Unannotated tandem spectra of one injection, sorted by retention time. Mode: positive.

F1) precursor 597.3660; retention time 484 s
129.9839 | 24; 155.0866 | 23; 169.0862 | 22; 226.9499 | 67; 232.0903 | 25; 421.2216 | 23; 437.1979 | 21; 439.3472 | 29; 469.9433 | 23; 487.9344 | 25; 493.2668 | 25; 511.2688 | 23; 521.3671 | 24; 526.3079 | 27; 583.4550 | 24; 595.0256 | 23; 595.3017 | 21; 595.3815 | 100

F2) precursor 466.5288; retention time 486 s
103.0759 | 8; 127.1121 | 10; 158.9622 | 8; 225.1620 | 8; 226.9513 | 8; 227.1727 | 8; 243.2856 | 9; 272.1555 | 8; 278.9790 | 10; 353.8347 | 11; 375.2155 | 9; 387.7399 | 13; 428.2001 | 10; 430.2983 | 8; 463.7896 | 20; 464.2795 | 16; 464.3136 | 18; 466.5344 | 100

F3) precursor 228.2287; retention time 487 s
59.9314 | 3; 97.1019 | 3; 117.9322 | 5; 128.9492 | 3; 135.9463 | 4; 145.9301 | 12; 152.9457 | 4; 161.1079 | 4; 163.9361 | 3; 184.0981 | 3; 186.9559 | 10; 188.9594 | 4; 197.1837 | 4; 205.0928 | 4; 208.1443 | 4; 210.2393 | 4; 217.1556 | 4; 228.2326 | 100

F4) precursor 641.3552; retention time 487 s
149.0616 | 11; 150.0786 | 13; 159.1090 | 11; 163.9947 | 12; 192.1122 | 11; 226.9534 | 14; 233.1827 | 11; 249.1016 | 11; 285.2383 | 21; 313.2675 | 24; 367.9478 | 11; 373.2719 | 12; 486.8668 | 21; 586.8563 | 12; 616.8288 | 12; 637.4075 | 13; 638.3470 | 19; 639.4086 | 100

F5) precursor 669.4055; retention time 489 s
128.9560 | 55; 225.0366 | 41; 226.9575 | 44; 228.0522 | 40; 259.9377 | 40; 399.2127 | 43; 401.9376 | 44; 413.1782 | 72; 414.1906 | 46; 497.3095 | 100; 498.3318 | 56; 505.3905 | 41; 583.2901 | 41; 627.3790 | 44; 632.3975 | 44; 666.6167 | 44; 666.8325 | 41; 667.3990 | 49

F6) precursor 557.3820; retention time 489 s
122.0578 | 11; 185.8896 | 8; 195.0660 | 9; 220.9345 | 14; 249.1267 | 8; 261.1228 | 12; 286.1247 | 9; 294.1136 | 8; 403.2259 | 9; 434.8254 | 9; 462.8832 | 8; 491.0684 | 8; 496.3824 | 9; 525.3689 | 13; 528.3875 | 12; 554.3530 | 24; 555.2809 | 12; 557.3901 | 100

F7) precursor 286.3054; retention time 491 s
109.0996 | 95; 122.0976 | 76; 123.1132 | 88; 131.9627 | 79; 170.1021 | 69; 171.1156 | 67; 208.1596 | 88; 218.9215 | 90; 220.9403 | 69; 238.9417 | 69; 241.0412 | 71; 244.0500 | 100; 244.2614 | 86; 267.2090 | 74; 268.2541 | 67; 269.1901 | 95; 284.1877 | 67; 284.2995 | 88

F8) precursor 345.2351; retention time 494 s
158.9634 | 43; 197.1250 | 37; 274.0856 | 34; 275.9168 | 34; 287.2040 | 37; 298.8860 | 38; 303.9477 | 27; 304.0921 | 41; 305.2590 | 54; 327.1980 | 100; 327.2642 | 50; 337.1934 | 41; 343.0754 | 32; 343.1891 | 86

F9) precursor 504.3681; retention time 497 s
153.1257 | 100; 237.1435 | 78; 238.1526 | 81; 266.2490 | 80; 307.2304 | 93; 311.9108 | 85; 328.1472 | 85; 333.2561 | 85; 374.2573 | 76; 387.8622 | 94; 414.1064 | 81; 431.8607 | 76; 433.7441 | 98; 435.9804 | 87; 476.3232 | 80; 480.5446 | 78; 482.7715 | 83; 501.3468 | 96

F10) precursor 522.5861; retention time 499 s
95.0904 | 72; 185.8983 | 72; 219.0869 | 70; 226.9457 | 60; 252.8312 | 90; 262.1535 | 70; 270.3148 | 60; 274.1788 | 78; 313.1740 | 62; 320.8577 | 62; 357.8595 | 77; 414.6538 | 65; 421.2188 | 90; 446.2482 | 67; 486.3154 | 73; 519.5711 | 87; 519.8433 | 80; 520.3525 | 100

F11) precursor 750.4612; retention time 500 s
120.9923 | 18; 158.9627 | 17; 183.0636 | 13; 257.2001 | 13; 280.1524 | 41; 437.2942 | 17; 440.3000 | 13; 590.4010 | 100; 591.4022 | 33; 663.5287 | 13; 684.5016 | 16; 709.3745 | 31; 710.3699 | 16; 711.3741 | 40; 713.5358 | 19; 733.5397 | 18; 735.5714 | 20; 747.5363 | 15

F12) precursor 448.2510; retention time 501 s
141.0486 | 6; 164.0741 | 5; 178.0851 | 6; 183.0391 | 5; 214.1962 | 5; 339.2507 | 6; 340.1491 | 5; 399.2217 | 6; 406.0366 | 7; 418.2470 | 10; 420.2291 | 9; 421.3042 | 5; 427.3124 | 5; 430.2458 | 5; 445.2859 | 7; 446.2892 | 11; 446.3445 | 5; 448.2574 | 100

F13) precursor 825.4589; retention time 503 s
216.9246 | 11; 226.9520 | 21; 229.1419 | 10; 270.9792 | 13; 367.2468 | 11; 400.2401 | 11; 463.9211 | 11; 479.3647 | 11; 491.2462 | 12; 505.2533 | 12; 654.8099 | 12; 697.3762 | 12; 779.4260 | 20; 780.4517 | 16; 823.4999 | 20; 823.5139 | 15; 823.5858 | 11; 825.4691 | 100

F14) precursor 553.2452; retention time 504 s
90.0596 | 19; 127.0337 | 20; 200.9510 | 18; 226.9514 | 47; 257.1865 | 19; 264.9241 | 18; 290.9286 | 26; 298.2742 | 25; 347.9055 | 20; 399.2135 | 20; 497.3762 | 27; 507.2130 | 19; 527.3950 | 19; 528.9863 | 27; 542.3310 | 22; 550.6124 | 21; 550.7080 | 23; 551.3535 | 100

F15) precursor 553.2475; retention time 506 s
129.9884 | 37; 181.1165 | 37; 207.1208 | 41; 230.1152 | 43; 238.1553 | 39; 310.2049 | 37; 313.2611 | 36; 419.2516 | 36; 420.2013 | 42; 425.8485 | 39; 455.8982 | 43; 468.8871 | 38; 483.8424 | 49; 492.9354 | 37; 504.3357 | 49; 537.4166 | 36; 551.2928 | 37; 551.3498 | 100

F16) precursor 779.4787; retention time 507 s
127.0452 | 22; 211.2031 | 25; 226.9507 | 31; 255.1649 | 22; 333.2048 | 45; 334.2012 | 23; 454.2218 | 31; 469.2772 | 100; 470.2810 | 64; 495.2576 | 35; 507.3204 | 26; 551.2868 | 95; 552.2874 | 43; 601.3905 | 20; 667.3978 | 26; 681.4130 | 28; 776.9891 | 27; 777.4731 | 34

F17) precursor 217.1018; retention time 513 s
98.9744 | 6; 145.9411 | 7; 156.8905 | 5; 158.9658 | 6; 215.0901 | 12; 217.1053 | 100

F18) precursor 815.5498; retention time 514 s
147.0078 | 83; 165.1329 | 81; 200.9536 | 83; 226.9523 | 95; 273.0390 | 72; 278.2051 | 76; 345.1717 | 74; 399.2154 | 86; 445.3558 | 78; 465.3604 | 83; 469.2799 | 81; 522.6029 | 88; 635.4128 | 95; 677.9243 | 88; 684.8578 | 74; 797.5372 | 100; 812.6165 | 74; 813.4335 | 74

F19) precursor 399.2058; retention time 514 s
132.9859 | 70; 178.1139 | 70; 217.0559 | 82; 251.1028 | 72; 267.0949 | 100; 269.1017 | 72; 284.1304 | 90; 286.2540 | 78; 307.8544 | 68; 322.3052 | 68; 333.1792 | 98; 349.6890 | 72; 352.1825 | 75; 357.1980 | 90; 375.2233 | 78; 376.1759 | 70; 382.7219 | 78; 397.2474 | 73

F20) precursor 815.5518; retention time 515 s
133.0964 | 57; 315.1938 | 64; 397.8543 | 60; 399.2180 | 82; 406.9381 | 51; 414.3730 | 51; 424.2733 | 58; 447.9127 | 79; 469.2772 | 63; 550.8431 | 63; 553.2646 | 50; 599.8839 | 71; 641.3833 | 56; 667.3982 | 76; 677.2671 | 57; 693.4452 | 75; 779.5137 | 100; 811.5116 | 56

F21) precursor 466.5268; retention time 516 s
214.2539 | 69; 216.1453 | 57; 242.2813 | 51; 262.9167 | 56; 371.2067 | 57; 386.1784 | 57; 397.8187 | 51; 400.9041 | 55; 408.1874 | 51; 418.8402 | 55; 423.1921 | 48; 442.2587 | 58; 463.2658 | 56; 463.2968 | 100; 463.7613 | 53; 463.7923 | 60; 464.2371 | 66; 464.7645 | 55

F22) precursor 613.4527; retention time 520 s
109.0938 | 57; 133.0844 | 51; 133.9811 | 49; 175.0359 | 53; 175.1544 | 48; 200.9531 | 62; 235.1366 | 58; 283.3218 | 61; 315.0550 | 100; 338.9483 | 89; 339.9894 | 49; 424.8996 | 51; 435.3300 | 55; 472.9095 | 57; 523.5345 | 56; 575.9880 | 55; 611.3500 | 67; 611.9395 | 63

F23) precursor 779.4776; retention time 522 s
105.0690 | 4; 211.2021 | 3; 285.2413 | 4; 355.1981 | 3; 469.2797 | 7; 470.2754 | 8; 480.3925 | 4; 495.2625 | 4; 550.2661 | 4; 551.2865 | 7; 552.2878 | 4; 560.4334 | 3; 622.4544 | 3; 681.4223 | 4; 741.5710 | 3; 776.9882 | 3; 777.4706 | 31; 779.4882 | 100

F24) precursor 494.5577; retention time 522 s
158.9607 | 5; 220.9393 | 4; 222.8628 | 5; 226.9493 | 12; 242.2943 | 6; 269.1700 | 4; 270.3175 | 5; 288.9244 | 8; 314.9038 | 6; 319.8627 | 4; 346.1185 | 4; 382.8266 | 5; 393.8083 | 4; 404.3170 | 6; 463.7779 | 4; 491.2806 | 6; 492.3076 | 4; 494.5647 | 100

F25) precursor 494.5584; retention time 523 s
158.9686 | 42; 201.0949 | 51; 217.0678 | 56; 226.9511 | 100; 226.9780 | 55; 242.2845 | 45; 266.9651 | 46; 269.1672 | 48; 270.3066 | 46; 271.3161 | 43; 283.2693 | 74; 288.9236 | 65; 317.9020 | 51; 344.2597 | 56; 357.6666 | 53; 451.1613 | 42; 491.3731 | 43; 492.4675 | 42

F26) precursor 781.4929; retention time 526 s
149.0658 | 13; 226.9524 | 21; 313.2736 | 32; 362.9313 | 14; 365.3346 | 14; 367.2538 | 15; 470.2801 | 14; 491.4084 | 14; 508.8231 | 16; 582.8871 | 13; 621.4703 | 20; 648.8198 | 15; 709.7672 | 13; 747.5203 | 13; 777.4867 | 21; 777.5435 | 15; 778.4722 | 14; 779.4886 | 100

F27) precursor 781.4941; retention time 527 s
130.9840 | 5; 220.9270 | 5; 226.9564 | 12; 285.1579 | 5; 309.2562 | 5; 376.8132 | 5; 391.2390 | 5; 469.2700 | 6; 551.3026 | 5; 585.4647 | 5; 603.4544 | 5; 646.8397 | 5; 664.9541 | 5; 777.4789 | 16; 777.5970 | 5; 778.4767 | 13; 779.4874 | 15; 781.5055 | 100

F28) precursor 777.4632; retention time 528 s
158.9688 | 32; 249.1741 | 37; 285.2429 | 42; 286.2441 | 31; 301.1182 | 31; 314.2446 | 32; 320.2300 | 33; 335.2209 | 32; 343.3486 | 29; 401.9290 | 29; 403.2344 | 29; 469.2740 | 100; 470.2870 | 58; 523.2556 | 30; 534.2023 | 29; 553.3022 | 48; 613.4738 | 30; 677.2936 | 30

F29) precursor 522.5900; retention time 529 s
121.1034 | 2; 194.0446 | 2; 254.0877 | 2; 255.1227 | 2; 268.1688 | 2; 270.3143 | 4; 281.6905 | 2; 288.9226 | 3; 354.8345 | 2; 366.8338 | 2; 393.7689 | 2; 399.7373 | 2; 422.2876 | 2; 433.0388 | 2; 434.8044 | 2; 458.8806 | 2; 488.0700 | 2; 522.5969 | 100

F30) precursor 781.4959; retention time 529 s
236.1114 | 6; 245.1386 | 5; 285.2427 | 5; 301.2259 | 7; 313.2824 | 9; 313.3101 | 5; 329.8642 | 5; 335.2164 | 8; 469.2793 | 15; 553.2964 | 7; 554.3086 | 6; 603.4622 | 4; 604.4576 | 5; 647.4358 | 5; 777.4714 | 7; 778.4631 | 7; 779.4937 | 6; 781.5063 | 100

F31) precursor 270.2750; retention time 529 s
105.9335 | 43; 128.9469 | 51; 142.1182 | 46; 158.9577 | 64; 159.1590 | 51; 160.0916 | 60; 171.0971 | 54; 176.0697 | 53; 246.0928 | 48; 251.2130 | 47; 256.2075 | 58; 268.1297 | 48; 268.2372 | 100

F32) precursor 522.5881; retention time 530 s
173.0860 | 88; 175.0758 | 68; 267.0948 | 65; 270.3131 | 100; 271.3190 | 77; 348.1575 | 62; 368.1040 | 85; 373.1563 | 75; 388.8514 | 60; 440.1520 | 60; 457.3404 | 94; 458.4248 | 78; 478.5392 | 75; 505.3769 | 63; 519.3060 | 68; 519.8457 | 66; 520.3267 | 66; 520.5707 | 66

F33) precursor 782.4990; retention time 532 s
149.0607 | 10; 285.2448 | 15; 313.2701 | 10; 369.2654 | 11; 469.2729 | 20; 470.2781 | 27; 480.3341 | 11; 545.4346 | 13; 553.3048 | 13; 554.3013 | 19; 601.4781 | 12; 603.4755 | 10; 619.4449 | 15; 626.3875 | 12; 778.4775 | 66; 779.4795 | 100; 780.4867 | 36; 782.5101 | 76

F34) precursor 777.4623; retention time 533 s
134.0715 | 20; 203.0547 | 19; 226.9494 | 26; 269.2549 | 18; 396.1454 | 17; 430.7853 | 19; 466.5406 | 22; 469.2729 | 100; 479.3763 | 31; 549.2667 | 34; 599.2500 | 18; 601.4346 | 24; 619.4501 | 20; 629.4636 | 19; 773.5232 | 17; 774.4860 | 19; 774.5615 | 21; 775.4349 | 30

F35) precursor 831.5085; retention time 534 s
158.9683 | 12; 183.0385 | 12; 193.2002 | 10; 226.9546 | 13; 265.9601 | 9; 288.9208 | 9; 293.0736 | 9; 295.2029 | 14; 325.0577 | 10; 356.9327 | 11; 470.8231 | 10; 478.9658 | 11; 490.2748 | 10; 521.2978 | 12; 745.4656 | 10; 787.0595 | 10; 829.4947 | 9; 831.5195 | 100

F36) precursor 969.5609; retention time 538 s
193.1255 | 13; 226.9526 | 18; 347.1056 | 15; 363.0890 | 20; 477.1601 | 26; 533.2231 | 16; 555.3206 | 13; 660.3571 | 24; 731.3745 | 23; 787.4354 | 13; 799.5507 | 11; 841.4931 | 22; 871.5101 | 11; 882.5286 | 12; 883.5079 | 11; 951.5924 | 13; 967.6915 | 17; 969.5710 | 100

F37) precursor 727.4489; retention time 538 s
123.1174 | 21; 143.1400 | 22; 158.9708 | 18; 159.0988 | 24; 172.9970 | 26; 262.2040 | 18; 265.1862 | 24; 270.9619 | 23; 317.2137 | 21; 393.2204 | 19; 401.2704 | 18; 406.4283 | 17; 475.7663 | 20; 503.8125 | 18; 569.3427 | 18; 659.8322 | 18; 679.7231 | 21; 727.4585 | 100

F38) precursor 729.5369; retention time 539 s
137.0618 | 14; 151.0786 | 11; 185.1331 | 10; 226.9522 | 26; 311.2212 | 13; 313.2709 | 25; 332.2748 | 12; 368.2485 | 12; 373.2633 | 13; 516.4074 | 13; 659.4020 | 14; 660.8334 | 14; 663.5060 | 13; 673.8989 | 10; 695.9188 | 11; 713.5585 | 13; 727.4547 | 100; 727.5289 | 15

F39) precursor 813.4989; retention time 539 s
117.0714 | 67; 135.0798 | 49; 150.1336 | 51; 185.0492 | 53; 219.1770 | 52; 226.9520 | 45; 255.0048 | 46; 285.2511 | 53; 318.2098 | 42; 331.2420 | 49; 446.8765 | 48; 519.2942 | 100; 520.2908 | 91; 535.2891 | 47; 550.2723 | 45; 809.5015 | 43; 809.5486 | 51; 810.5223 | 51

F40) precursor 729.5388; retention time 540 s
158.9670 | 1; 161.1329 | 1; 163.1139 | 1; 226.9456 | 1; 244.1705 | 1; 350.0232 | 1; 352.2864 | 1; 373.7633 | 1; 457.1258 | 1; 552.2672 | 1; 686.4617 | 1; 689.1542 | 1; 695.5202 | 1; 709.9719 | 1; 727.4584 | 4; 729.5491 | 100

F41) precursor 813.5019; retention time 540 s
131.0861 | 4; 149.1261 | 4; 185.0465 | 4; 225.0959 | 4; 275.1930 | 5; 280.1962 | 4; 313.2732 | 6; 316.2998 | 6; 327.2355 | 4; 363.1312 | 4; 369.1770 | 4; 519.2924 | 22; 520.2986 | 10; 535.2872 | 19; 652.4517 | 5; 661.9490 | 5; 809.5187 | 4; 813.5120 | 100

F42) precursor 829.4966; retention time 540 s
137.1038 | 13; 151.0737 | 13; 226.9487 | 20; 369.1464 | 14; 373.1094 | 17; 385.1882 | 17; 519.2957 | 22; 578.3022 | 18; 591.3094 | 29; 592.3154 | 16; 619.3355 | 13; 621.3375 | 15; 647.3815 | 14; 661.4126 | 23; 662.4109 | 16; 811.4974 | 13; 826.5308 | 14; 829.5073 | 100

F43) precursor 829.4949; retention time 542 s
185.0453 | 5; 243.0897 | 4; 315.1048 | 7; 371.1653 | 4; 373.1106 | 4; 385.1866 | 7; 513.2712 | 4; 519.2928 | 12; 633.3542 | 7; 647.3766 | 7; 662.3945 | 6; 702.4261 | 5; 734.4132 | 4; 784.4774 | 4; 811.4882 | 4; 825.5551 | 9; 827.5047 | 8; 829.5052 | 100

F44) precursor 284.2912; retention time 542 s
102.0882 | 6; 116.1085 | 8; 130.1219 | 9; 135.1144 | 5; 149.1308 | 7; 187.9865 | 6; 202.8757 | 7; 217.1169 | 7; 223.0942 | 8; 246.1516 | 6; 248.2475 | 6; 265.2537 | 12; 268.2889 | 7; 282.2881 | 9; 284.2939 | 100

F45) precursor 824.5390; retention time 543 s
135.1176 | 35; 335.2565 | 33; 425.2192 | 45; 511.2926 | 39; 519.2899 | 86; 520.3044 | 50; 591.3124 | 47; 605.3282 | 33; 612.4648 | 57; 619.3410 | 42; 633.3589 | 49; 661.3975 | 37; 662.3741 | 36; 662.4206 | 43; 701.4256 | 51; 702.4193 | 35; 821.5355 | 40; 824.5502 | 100

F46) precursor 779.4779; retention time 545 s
141.0708 | 29; 156.1412 | 23; 175.1100 | 25; 285.2499 | 33; 303.9011 | 25; 333.2309 | 28; 414.2672 | 23; 445.3053 | 26; 455.2946 | 25; 469.2761 | 44; 470.2832 | 24; 510.8572 | 24; 548.3936 | 26; 577.4753 | 28; 670.5311 | 26; 775.4633 | 99; 777.3934 | 25; 777.4766 | 100

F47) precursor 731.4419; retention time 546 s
111.0414 | 9; 158.9656 | 9; 167.1047 | 9; 189.1669 | 9; 207.1748 | 9; 208.1382 | 10; 313.2780 | 9; 359.0894 | 10; 362.9378 | 9; 442.5004 | 11; 494.5656 | 10; 533.2722 | 10; 569.4190 | 9; 592.8713 | 10; 727.4722 | 14; 728.4597 | 24; 729.4628 | 9; 731.4496 | 100

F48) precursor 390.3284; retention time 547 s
132.9813 | 6; 133.0823 | 6; 141.0125 | 6; 149.0216 | 7; 201.0492 | 8; 226.9613 | 7; 264.1823 | 6; 277.1272 | 7; 283.1279 | 6; 316.1511 | 6; 341.2714 | 8; 371.2251 | 8; 386.0863 | 4; 390.3324 | 100

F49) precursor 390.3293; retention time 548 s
184.8811 | 5; 210.0913 | 6; 265.1432 | 8; 331.8174 | 7; 371.2314 | 7; 387.4016 | 7; 390.3318 | 100

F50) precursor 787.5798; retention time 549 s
145.1001 | 8; 147.1183 | 8; 158.9677 | 8; 205.1288 | 8; 226.9579 | 19; 257.2586 | 11; 313.2700 | 9; 335.3384 | 8; 359.2694 | 8; 386.1883 | 9; 390.3309 | 11; 399.2069 | 9; 478.2152 | 8; 677.4399 | 9; 696.8570 | 9; 784.9312 | 11; 785.4910 | 14; 787.5903 | 100

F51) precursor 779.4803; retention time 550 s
201.0337 | 10; 226.9568 | 12; 373.1041 | 7; 385.1868 | 6; 423.3336 | 6; 423.3654 | 6; 457.1991 | 6; 469.2718 | 23; 470.2755 | 6; 471.2362 | 6; 541.2962 | 9; 555.3142 | 6; 611.3751 | 7; 612.3702 | 8; 644.3734 | 7; 762.4758 | 6; 777.5602 | 9; 779.4883 | 100

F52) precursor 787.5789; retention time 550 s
165.1324 | 90; 304.9799 | 69; 311.9547 | 58; 313.2668 | 82; 335.2695 | 64; 349.2376 | 63; 362.9291 | 100; 373.9703 | 75; 385.2508 | 61; 430.9987 | 61; 445.2495 | 63; 479.2343 | 67; 494.2816 | 69; 533.3585 | 61; 615.7645 | 61; 783.5258 | 71; 784.4915 | 67; 785.4929 | 64

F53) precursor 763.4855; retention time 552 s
143.1444 | 1; 145.0480 | 1; 221.1489 | 1; 268.9606 | 1; 285.2416 | 3; 317.2080 | 1; 430.1981 | 1; 469.2761 | 19; 470.2778 | 5; 471.2696 | 2; 535.2838 | 9; 535.3403 | 1; 536.2878 | 3; 749.5076 | 1; 759.4763 | 1; 760.4983 | 1; 761.4672 | 2; 763.4943 | 100

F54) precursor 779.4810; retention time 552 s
181.0424 | 8; 185.0410 | 8; 227.0559 | 7; 285.2454 | 10; 301.0925 | 17; 373.1083 | 12; 385.1836 | 17; 457.2081 | 6; 469.2783 | 29; 470.2791 | 7; 541.2955 | 23; 583.3434 | 7; 611.3743 | 6; 612.3816 | 10; 641.3826 | 7; 761.4788 | 16; 762.4842 | 6; 779.4898 | 100

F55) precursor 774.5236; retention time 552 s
185.0428 | 45; 243.0895 | 33; 285.2407 | 48; 286.2435 | 42; 301.0862 | 69; 315.1034 | 29; 373.1115 | 70; 469.2763 | 81; 541.2948 | 91; 561.4456 | 27; 562.4605 | 35; 583.3381 | 38; 612.3930 | 28; 693.4146 | 38; 761.4745 | 38; 770.5257 | 49; 771.5212 | 100; 772.5394 | 81

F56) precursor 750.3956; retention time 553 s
124.0882 | 8; 199.1469 | 8; 226.9502 | 13; 357.2342 | 8; 359.1833 | 8; 437.2006 | 10; 466.5386 | 15; 589.9916 | 8; 633.7574 | 11; 635.8729 | 8; 709.3754 | 100; 710.3811 | 40; 711.3767 | 39; 711.5121 | 9; 712.3811 | 22; 716.4430 | 10; 747.4412 | 8; 747.5585 | 10

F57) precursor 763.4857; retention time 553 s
172.1163 | 1; 211.2039 | 1; 226.9566 | 1; 243.0855 | 1; 285.2449 | 1; 317.2091 | 1; 369.2884 | 1; 423.6913 | 1; 447.2980 | 1; 469.2769 | 16; 470.2779 | 5; 471.2839 | 1; 492.8801 | 1; 535.2914 | 3; 561.4380 | 1; 587.4671 | 2; 761.9825 | 1; 763.4960 | 100

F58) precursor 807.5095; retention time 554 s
145.0987 | 50; 149.1312 | 43; 165.1330 | 56; 226.9553 | 65; 313.2730 | 57; 353.2548 | 46; 361.2498 | 42; 406.9737 | 42; 438.3007 | 51; 497.3100 | 100; 502.9200 | 47; 520.2860 | 63; 551.2892 | 61; 611.3853 | 59; 627.4636 | 49; 653.3729 | 50; 738.5002 | 47; 805.4912 | 52

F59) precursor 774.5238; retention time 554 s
211.2088 | 37; 226.9513 | 43; 259.2120 | 37; 285.2447 | 42; 286.2440 | 35; 315.1069 | 38; 371.1657 | 38; 469.2786 | 93; 541.2990 | 100; 561.4500 | 39; 611.3655 | 36; 651.4100 | 70; 652.4134 | 61; 733.4489 | 39; 771.4860 | 63; 771.5414 | 83; 772.4793 | 54; 772.5355 | 68

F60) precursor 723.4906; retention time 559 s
145.1003 | 6; 148.1199 | 8; 211.2100 | 11; 226.9582 | 9; 259.2024 | 15; 260.2204 | 6; 285.2438 | 45; 286.2485 | 9; 333.2375 | 7; 334.2408 | 6; 349.2356 | 8; 561.4521 | 100; 562.4565 | 29; 687.4916 | 10; 705.4890 | 26; 706.5102 | 11; 721.4918 | 7; 721.6359 | 8

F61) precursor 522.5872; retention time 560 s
184.8952 | 51; 218.9270 | 47; 240.9049 | 41; 244.1148 | 44; 257.9196 | 53; 265.1765 | 41; 270.3137 | 100; 284.3013 | 44; 320.8622 | 41; 352.3167 | 56; 441.2129 | 53; 456.2972 | 41; 519.2380 | 43; 519.8220 | 86; 520.3267 | 53; 520.4901 | 57; 520.5802 | 67; 520.8079 | 58

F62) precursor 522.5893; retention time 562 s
173.1490 | 1; 184.8900 | 1; 252.8811 | 1; 270.3137 | 3; 302.8410 | 1; 306.8952 | 1; 325.9878 | 1; 414.1544 | 1; 456.2740 | 1; 464.5158 | 1; 501.3242 | 1; 519.3246 | 1; 519.5831 | 1; 520.0458 | 1; 520.3090 | 1; 520.3533 | 1; 520.8129 | 1; 522.5962 | 100

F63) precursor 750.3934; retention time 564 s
107.0919 | 11; 183.1144 | 14; 200.9541 | 10; 204.1027 | 11; 226.9483 | 16; 289.0079 | 9; 313.2791 | 10; 385.2307 | 15; 587.4630 | 19; 610.9045 | 10; 653.3362 | 11; 694.3583 | 14; 709.3786 | 100; 710.3878 | 45; 711.3751 | 53; 712.3793 | 18; 713.5226 | 15; 748.4731 | 9

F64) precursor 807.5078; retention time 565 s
226.9536 | 17; 265.9652 | 17; 314.2805 | 18; 333.2043 | 20; 334.2014 | 21; 467.5349 | 17; 495.2914 | 24; 496.2859 | 25; 497.3069 | 67; 498.3059 | 44; 537.9080 | 19; 551.2828 | 41; 638.4118 | 19; 645.4571 | 17; 695.4348 | 21; 697.4404 | 19; 719.4434 | 31; 805.5024 | 100

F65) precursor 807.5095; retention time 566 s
185.0464 | 1; 313.2750 | 3; 314.2749 | 1; 333.2038 | 5; 334.1954 | 2; 466.5280 | 1; 496.2855 | 1; 497.3084 | 17; 498.3138 | 5; 499.3211 | 1; 519.2847 | 1; 551.2863 | 5; 591.3021 | 1; 592.3227 | 2; 678.4239 | 1; 759.4706 | 1; 805.5024 | 8; 807.5201 | 100

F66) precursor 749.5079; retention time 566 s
125.0966 | 11; 162.1371 | 12; 199.0905 | 11; 269.1846 | 11; 311.2563 | 21; 313.2737 | 16; 333.2424 | 18; 368.2562 | 12; 587.4569 | 55; 588.4677 | 19; 709.3799 | 100; 710.3766 | 46; 710.4702 | 12; 711.3812 | 55; 712.3740 | 47; 713.3986 | 15; 746.5255 | 11; 747.8662 | 16

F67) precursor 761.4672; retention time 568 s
121.0593 | 4; 211.2089 | 5; 252.8800 | 5; 265.9667 | 5; 287.1928 | 4; 288.9488 | 5; 315.1922 | 10; 326.2918 | 4; 353.2124 | 4; 402.2342 | 5; 447.3034 | 4; 469.2747 | 18; 470.2724 | 8; 486.1978 | 4; 533.2723 | 19; 534.2718 | 8; 581.4345 | 5; 761.4759 | 100

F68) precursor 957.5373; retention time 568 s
158.0185 | 10; 205.1204 | 9; 226.9547 | 27; 239.2332 | 10; 315.2738 | 11; 341.3038 | 10; 471.8540 | 10; 522.5903 | 13; 524.6136 | 10; 557.1536 | 13; 575.0283 | 10; 655.3332 | 29; 656.3321 | 17; 705.3480 | 13; 903.0355 | 11; 914.4434 | 11; 955.5867 | 28; 957.5503 | 100

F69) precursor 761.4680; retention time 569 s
199.1464 | 4; 213.1218 | 4; 275.1960 | 5; 285.0156 | 4; 285.2433 | 5; 311.2592 | 4; 315.1894 | 11; 316.1973 | 5; 362.9269 | 4; 469.2756 | 24; 470.2778 | 4; 492.8763 | 5; 507.3997 | 6; 524.5958 | 4; 533.2668 | 6; 585.4507 | 6; 759.4521 | 5; 761.4771 | 100

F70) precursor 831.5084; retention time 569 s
373.1153 | 16; 425.2132 | 15; 465.2023 | 17; 470.3342 | 13; 509.2340 | 13; 520.2959 | 16; 549.3527 | 13; 591.3115 | 20; 647.3740 | 29; 661.3903 | 13; 701.4170 | 13; 743.4354 | 42; 744.4363 | 19; 761.4807 | 24; 762.4835 | 13; 763.4834 | 13; 814.5194 | 15; 831.5193 | 100

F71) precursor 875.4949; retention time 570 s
226.9489 | 11; 242.9219 | 6; 259.0799 | 6; 269.9534 | 6; 298.8713 | 6; 335.2660 | 6; 357.2101 | 6; 498.8961 | 6; 517.2211 | 6; 613.4662 | 6; 805.5063 | 7; 807.5178 | 100; 807.6523 | 7; 808.5211 | 42; 809.5237 | 18; 811.5146 | 6; 829.4777 | 7; 830.5179 | 10

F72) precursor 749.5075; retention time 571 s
275.2025 | 7; 285.2340 | 8; 311.2539 | 10; 313.2736 | 15; 315.2792 | 6; 475.2681 | 7; 587.4639 | 32; 588.4702 | 16; 590.4702 | 7; 693.3416 | 7; 709.3807 | 100; 710.3825 | 26; 711.3796 | 40; 712.3796 | 18; 713.4841 | 10; 731.5128 | 9; 732.5048 | 8; 749.5184 | 20

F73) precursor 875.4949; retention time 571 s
215.9925 | 11; 225.0330 | 9; 226.9472 | 12; 299.0772 | 9; 311.1613 | 9; 353.2988 | 9; 456.3004 | 9; 497.3110 | 10; 498.9079 | 9; 551.2919 | 13; 560.2911 | 9; 728.4005 | 11; 807.5187 | 100; 808.5234 | 47; 809.5195 | 29; 827.5484 | 9; 829.5082 | 23; 830.4933 | 15

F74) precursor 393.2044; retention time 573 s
115.0774 | 6; 132.0029 | 8; 185.9971 | 5; 230.1621 | 5; 251.0793 | 6; 256.9680 | 6; 282.8792 | 5; 294.1154 | 6; 313.1677 | 7; 314.2672 | 5; 315.1531 | 6; 325.2319 | 5; 333.2754 | 5; 362.1939 | 5; 373.2159 | 7; 391.1851 | 12; 391.2443 | 5; 393.2099 | 100

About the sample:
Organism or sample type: Cyanobacteria
Mass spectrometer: maXis
Preparation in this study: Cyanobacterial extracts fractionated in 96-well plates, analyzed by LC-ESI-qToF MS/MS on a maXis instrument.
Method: LC-ESI-qToF MS/MS, maXis
Dataset: Cyanobacteria
Accession: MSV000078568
